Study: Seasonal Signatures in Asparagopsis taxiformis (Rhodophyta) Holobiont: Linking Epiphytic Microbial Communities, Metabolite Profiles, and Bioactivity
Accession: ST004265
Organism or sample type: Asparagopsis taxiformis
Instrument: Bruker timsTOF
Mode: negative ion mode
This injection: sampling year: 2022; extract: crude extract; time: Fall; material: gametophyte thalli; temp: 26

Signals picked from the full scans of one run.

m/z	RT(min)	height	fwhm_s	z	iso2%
822.8146	8.65	2.1e3	6	-	-
535.0255	8.65	1.6e3	5	-	-
662.9383	8.65	1.4e3	9	-	-
764.9215	8.69	3.1e3	14	-	-
513.8039	8.72	2.7e3	13	-	-
365.2189	8.72	1.9e3	26	-	-
198.8400	8.74	1.3e3	30	-	-
522.3835	8.78	2.2e3	17	-	-
271.2282	8.78	2.0e3	72	-	-
305.2492	8.86	1.9e3	13	-	-
691.2872	8.88	2.9e3	54	-	-
599.8768	8.93	2.3e3	14	-	-
896.5428	8.96	2.8e3	7	-	-
425.1854	8.99	1.5e3	30	-	-
489.1900	9.02	1.2e3	8	-	-
800.8812	9.04	2.3e3	16	-	-
496.2826	9.04	2.0e3	40	-	-
419.1521	9.04	1.3e3	13	-	-
534.3812	9.07	2.2e3	20	-	-
681.3219	9.07	1.9e3	21	-	-
926.7949	9.07	1.7e3	9	-	-
834.8568	9.07	1.4e3	13	-	-
798.8816	9.09	2.8e3	18	-	-
411.1697	9.09	2.5e3	105	-	-
476.2762	9.09	2.4e3	36	-	-
947.3225	9.09	2.1e3	8	-	-
836.8567	9.09	1.5e3	13	-	-
814.9131	9.17	2.9e3	7	-	-
906.8502	9.17	1.8e3	7	-	-
357.0728	9.17	1.6e3	13	-	-
410.2664	9.20	2.4e3	60	-	-
468.2346	9.20	1.5e3	42	-	-
607.4274	9.23	3.3e3	7	-	-
668.3178	9.26	1.2e3	12	-	-
541.8354	9.28	3.3e3	12	-	-
599.5444	9.28	2.9e3	16	1	-
890.8190	9.28	2.9e3	9	-	-
864.8107	9.31	3.1e3	9	-	-
196.8430	9.31	3.1e3	23	-	-
844.9042	9.31	2.6e3	9	-	-
443.1226	9.31	2.6e3	7	-	-
198.8401	9.31	2.5e3	16	-	-
949.3391	9.31	2.3e3	9	-	-
236.1057	9.31	2.0e3	72	-	-
221.1546	9.31	1.9e3	171	-	-
816.5927	9.31	1.4e3	27	-	-
658.9890	9.34	3.2e3	20	-	-
862.8134	9.34	2.4e3	7	-	-
186.9263	9.38	3.3e3	15	-	-
126.9214	9.38	2.8e3	44	-	-
124.9245	9.38	2.8e3	38	-	-
446.2419	9.41	3.3e3	51	-	-
299.0270	9.41	2.2e3	9	-	-
435.2974	9.41	1.3e3	14	-	-
951.3515	9.44	2.4e3	11	-	-
447.2390	9.47	1.4e3	9	-	-
239.0603	9.50	2.8e3	7	-	-
555.8506	9.53	3.2e3	17	-	-
652.2865	9.53	2.3e3	11	-	-
556.2696	9.53	1.4e3	33	-	-
297.2792	9.59	2.8e3	9	-	-
472.3143	9.59	2.6e3	11	-	-
328.2859	9.59	1.9e3	7	-	-
653.4285	9.62	2.0e3	28	-	-
446.2418	9.72	1.6e3	24	-	-
294.1798	9.72	1.3e3	15	-	-
1005.3855	9.75	1.8e3	7	-	-
786.9001	9.78	2.9e3	7	-	-
822.8759	9.78	2.7e3	7	-	-
890.6481	9.78	2.3e3	98	1	-
435.2965	9.78	1.6e3	49	-	-
305.0037	9.81	2.4e3	13	-	-
666.3041	9.84	2.6e3	24	-	-
677.2822	9.84	2.4e3	13	-	-
536.2949	9.84	2.4e3	13	-	-
678.2779	9.84	2.0e3	9	-	-
383.3531	9.84	2.0e3	11	-	-
468.2506	9.84	1.7e3	8	-	-
448.2443	9.84	1.6e3	8	-	-
569.8665	9.87	3.3e3	20	-	-
345.0160	9.87	2.5e3	13	-	-
715.5000	9.93	1.9e3	9	-	-
591.4644	9.96	3.3e3	11	-	-
555.2672	9.96	2.6e3	116	-	-
481.3029	10.02	2.8e3	113	-	-
406.2885	10.02	2.5e3	88	-	-
135.8950	10.02	2.0e3	90	-	-
802.8498	10.05	3.1e3	9	-	-
800.8534	10.05	2.9e3	7	-	-
910.7823	10.05	2.8e3	9	-	-
239.0607	10.05	1.8e3	16	-	-
946.7561	10.05	1.6e3	9	-	-
818.3081	10.08	2.2e3	40	-	-
655.5314	10.11	1.5e3	42	-	-
236.1058	10.14	1.6e3	81	-	-
526.3128	10.14	1.0e3	22	-	-
767.5303	10.17	1.6e3	14	-	-
583.8815	10.20	3.1e3	18	-	-
734.3090	10.20	2.3e3	7	-	-
643.4613	10.20	2.0e3	9	-	-
